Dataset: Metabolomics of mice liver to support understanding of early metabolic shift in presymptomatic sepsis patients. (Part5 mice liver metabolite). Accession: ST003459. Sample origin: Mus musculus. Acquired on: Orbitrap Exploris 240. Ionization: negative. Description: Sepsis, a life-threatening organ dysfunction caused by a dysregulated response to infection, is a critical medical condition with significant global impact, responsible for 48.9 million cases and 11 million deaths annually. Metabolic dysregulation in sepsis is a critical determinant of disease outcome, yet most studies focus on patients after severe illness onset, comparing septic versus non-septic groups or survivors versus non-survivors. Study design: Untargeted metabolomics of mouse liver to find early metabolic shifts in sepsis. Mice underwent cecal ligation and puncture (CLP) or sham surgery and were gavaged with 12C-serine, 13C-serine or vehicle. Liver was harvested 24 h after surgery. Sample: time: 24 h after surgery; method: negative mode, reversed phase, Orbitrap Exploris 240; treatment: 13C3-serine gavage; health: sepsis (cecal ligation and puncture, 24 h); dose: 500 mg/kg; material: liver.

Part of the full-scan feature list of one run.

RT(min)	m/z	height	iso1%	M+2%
5.25	258.916	6.9e4	-	-
5.25	257.078	5.9e4	-	-
5.26	281.114	1.8e5	-	-
5.26	213.915	5.3e4	-	-
5.27	336.859	2.7e5	-	-
5.29	460.205	2.0e5	-	-
5.29	538.165	6.1e4	-	-
5.29	332.147	5.5e4	-	-
5.29	227.997	5.1e4	-	-
5.30	375.969	1.9e5	-	-
5.30	385.997	1.6e5	-	-
5.30	396.026	1.6e5	-	-
5.30	377.965	1.1e5	-	-
5.30	429.210	8.5e4	-	-
5.31	357.961	3.1e5	-	-
5.31	344.183	2.5e5	-	-
5.31	321.985	2.3e5	16	32
5.31	359.958	2.0e5	-	-
5.31	332.014	1.7e5	-	-
5.31	367.990	6.4e4	-	-
5.32	340.005	3.8e5	-	-
5.32	342.002	3.0e5	-	-
5.32	531.222	1.9e5	-	-
5.32	341.013	1.4e5	-	-
5.32	400.231	1.2e5	20	-
5.32	315.065	1.2e5	-	-
5.32	305.036	1.0e5	-	-
5.32	343.010	8.2e4	-	-
5.32	314.057	8.0e4	-	-
5.32	486.269	7.1e4	-	-
5.32	487.279	5.5e4	-	-
5.32	460.995	5.5e4	-	-
5.34	295.094	3.3e5	13	-
5.34	407.933	3.2e5	24	55
5.34	382.993	3.0e5	23	11
5.34	427.991	2.5e5	20	-
5.34	286.079	2.0e5	-	-
5.34	372.964	1.8e5	-	-
5.34	277.083	1.7e5	-	-
5.34	417.962	1.6e5	24	31
